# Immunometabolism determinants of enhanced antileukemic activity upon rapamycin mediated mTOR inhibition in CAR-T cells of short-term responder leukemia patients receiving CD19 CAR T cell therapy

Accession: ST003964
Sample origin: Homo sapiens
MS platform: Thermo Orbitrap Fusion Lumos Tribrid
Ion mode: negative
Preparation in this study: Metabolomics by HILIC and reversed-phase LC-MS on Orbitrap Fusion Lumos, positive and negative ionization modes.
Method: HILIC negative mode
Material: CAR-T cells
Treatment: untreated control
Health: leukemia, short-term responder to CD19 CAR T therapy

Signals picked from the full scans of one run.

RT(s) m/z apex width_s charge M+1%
625 206.1249 4.6e6 5 1 7
625 179.0561 2.5e6 5 1 6
625 370.1312 1.1e6 4 1 10
625 452.1347 9.0e5 4 1 15
625 179.0382 7.9e5 6 - -
625 534.1380 6.6e5 4 1 19
626 119.0350 1.4e6 17 - -
626 288.1281 1.0e6 4 1 12
627 89.0245 1.6e6 3 - -
628 127.0013 1.8e7 9 1 4
628 141.0047 1.0e6 2 - -
628 116.9725 8.0e5 7 - -
628 209.0043 3.4e6 8 1 6
628 124.0017 1.4e6 8 - -
628 701.0236 9.3e5 6 1 18
628 141.0308 6.6e5 5 - -
629 551.0323 5.2e7 6 1 15
629 633.0361 2.6e7 6 1 17
629 291.0075 9.6e6 7 1 8
629 373.0106 7.7e6 7 1 10
629 455.0139 4.3e6 7 1 11
629 537.0169 2.2e6 6 1 20
629 619.0206 1.4e6 6 1 18
629 387.0261 1.8e8 6 1 11
630 141.0169 6.8e8 9 1 5
630 305.0230 2.3e8 7 1 9
630 223.0199 1.2e8 7 1 6
630 469.0292 9.2e7 6 1 13
631 715.0393 1.4e7 6 1 19
631 797.0426 4.5e6 5 1 26
631 635.0413 1.3e6 6 - -
632 141.0117 3.5e6 8 - -
632 141.0046 8.1e5 5 - -
633 119.0170 1.6e6 2 - -
633 172.9579 6.6e5 4 - -
633 196.9943 6.2e5 9 - -
634 124.0074 2.6e7 4 1 2
634 206.0104 5.5e6 4 1 4
634 370.0167 1.8e6 4 1 10
634 288.0136 1.3e6 4 1 6
634 452.0200 1.3e6 4 1 14
634 534.0232 8.1e5 4 1 11
634 616.0267 6.0e5 4 1 15
635 79.9574 1.4e6 4 - -
635 271.0040 7.7e5 3 - -
635 89.0244 1.1e6 23 - -
639 141.0111 7.0e5 3 - -
639 221.0307 3.8e6 5 1 3
639 119.0170 2.0e6 7 1 4
639 179.0382 1.2e6 9 1 6
641 307.0325 1.3e6 6 1 11
641 210.0383 9.1e5 7 - -
641 389.0356 6.2e5 7 1 12
642 225.0294 2.3e6 6 1 6
642 121.0443 9.0e7 3 1 5
642 77.0546 8.3e6 3 1 3
642 309.0420 1.8e6 4 1 8
642 203.0475 1.7e6 5 1 7
642 102.0276 1.6e6 2 1 5
643 265.0780 6.4e6 3 1 8
643 120.0385 1.8e6 3 - -
643 117.0195 1.3e6 4 1 8
643 287.0601 1.1e6 4 1 8
643 272.0690 9.1e5 4 1 9
644 128.0353 6.6e6 6 1 5
646 239.0707 2.1e6 4 1 7
646 221.0307 1.2e6 5 1 3
646 119.0171 1.1e6 6 1 4
647 387.0261 1.8e6 6 1 11
647 469.0293 8.7e5 5 1 12
647 172.9579 8.1e5 6 - -
647 196.9943 7.3e5 6 1 2
647 179.0382 5.9e5 6 1 5
650 266.0815 1.9e6 3 1 8
650 77.0546 2.5e6 2 1 6
650 337.0590 7.0e5 6 1 8
651 102.0276 8.8e5 2 1 5
651 86.0514 5.9e5 2 - -
651 339.0684 5.7e5 4 - -
651 121.0444 5.0e7 4 1 5
651 77.0546 4.5e6 3 1 3
651 265.0780 1.5e6 3 - -
651 120.0383 1.1e6 4 - -
651 317.0864 8.2e5 4 1 5
652 151.0707 7.7e7 4 1 0
652 173.0527 6.7e6 5 - -
652 106.0776 3.8e6 3 - -
652 369.0945 3.7e6 4 1 0
652 150.0676 3.7e6 4 - -
652 88.0671 3.1e6 4 - -
652 347.1127 2.8e6 4 - -
652 325.1308 2.3e6 4 - -
652 295.1044 2.0e6 3 1 4
652 86.0514 9.9e5 2 - -
653 106.0776 3.8e6 4 - -
653 255.0558 1.8e6 6 1 2
653 102.0277 8.4e5 2 1 5
653 73.0295 7.4e5 5 - -
653 543.1553 6.3e5 4 - -
653 122.0478 9.4e5 2 - -
654 127.0013 1.0e6 4 - -
654 411.1515 6.9e5 5 1 9
655 322.0690 1.1e6 3 - -
655 411.0568 6.2e5 2 - -
656 497.1720 7.8e6 7 1 19
656 117.0194 3.9e6 5 1 4
657 73.0295 9.7e5 89 1 4
657 161.0456 5.7e5 4 - -
657 389.1696 1.1e6 4 1 8
657 79.9572 1.1e6 6 - -
658 237.0912 3.8e8 5 1 9
658 475.1901 7.4e6 4 1 18
658 191.0198 9.5e5 4 1 9
659 287.9942 2.7e6 10 1 13
659 119.0350 1.2e6 8 - -
659 145.0506 8.5e5 5 1 6
659 499.1690 6.0e5 7 1 21
660 211.0758 1.0e6 7 1 6
660 411.0568 1.0e6 3 1 17
660 122.9758 6.3e5 9 - -
661 319.0945 4.6e6 9 1 10
661 322.0690 1.7e6 3 1 7
661 401.0976 8.7e5 4 1 11
663 112.9856 3.2e6 101 1 3
663 119.0170 8.0e5 49 - -
663 223.0200 1.1e6 21 - -
663 250.0866 7.0e5 5 1 9
664 195.0445 5.7e5 5 1 6
665 305.0231 1.0e6 18 1 8
665 387.0262 5.9e5 17 1 12
668 142.0204 8.8e5 2 - -
669 146.9659 8.3e5 16 - -
671 182.9886 1.1e6 111 - -
676 155.0018 7.6e5 26 - -
683 155.0018 7.9e5 6 - -
687 193.0652 6.8e6 4 1 6
687 275.0683 6.8e5 4 1 8
687 155.0018 8.1e5 5 - -
688 208.9345 2.0e6 2 - -
688 210.9312 1.1e6 2 - -
688 286.9119 9.1e5 2 - -
688 92.9280 7.3e5 2 - -
692 155.0018 8.9e5 5 - -
697 245.0431 2.5e6 4 1 7
697 172.0362 2.5e6 3 2 12
697 345.0796 9.6e5 3 1 10
697 367.0614 6.5e5 4 1 12
701 196.9943 6.6e5 53 - -
703 155.0018 9.3e5 15 - -
710 316.1166 3.6e6 4 1 11
710 242.0799 3.4e6 4 1 7
711 145.0618 1.1e7 6 1 6
711 227.0650 1.2e6 7 1 7
711 313.1131 9.9e5 5 1 10
711 117.0194 9.6e5 5 - -
711 319.0270 7.6e5 5 1 10
711 127.0513 6.9e5 6 1 6
715 155.0018 8.6e5 4 - -
715 117.0193 8.4e5 4 - -
716 179.0561 6.0e6 4 1 6
716 239.0772 5.0e6 4 1 9
716 215.0327 3.0e6 5 1 7
716 104.0354 1.7e6 4 1 3
717 174.0408 8.0e5 4 1 5
721 155.0018 8.9e5 8 - -
722 131.0462 3.0e6 6 1 5
722 214.0485 6.5e6 4 1 5
724 131.0463 2.3e6 4 - -
724 89.0245 1.2e6 83 - -
727 98.9720 5.9e5 21 - -
727 234.9758 6.5e5 44 - -
728 232.9247 2.0e6 53 - -
729 208.9346 1.7e6 23 - -
729 210.9314 8.3e5 23 - -
729 286.9120 8.1e5 12 - -
730 172.9579 3.0e6 53 - -
731 117.0194 1.3e6 26 - -
731 155.0018 9.9e5 8 - -
732 428.0588 1.2e6 9 1 13
733 346.0557 1.5e7 7 1 11
738 323.0286 7.7e6 8 1 10
739 89.0245 1.2e6 8 - -
739 155.0018 1.0e6 5 - -
741 217.0030 1.1e6 50 1 7
742 146.0459 2.3e7 4 1 6
742 96.9697 7.4e6 2 - -
742 78.9591 3.7e6 2 - -
742 102.0561 1.9e6 3 1 4
742 128.0354 1.7e6 3 1 6
742 266.0047 1.0e6 2 1 5
743 244.0228 2.2e6 3 1 5
743 138.9708 1.1e6 5 - -
743 421.0058 6.4e5 3 - -
744 191.0199 2.7e7 6 1 7
744 195.0447 1.5e7 6 1 7
744 111.0089 1.7e6 6 1 5
744 119.0350 9.1e5 59 - -
745 306.0766 5.1e6 3 1 10
745 194.9465 2.8e7 16 - -
745 390.9006 1.1e6 13 - -
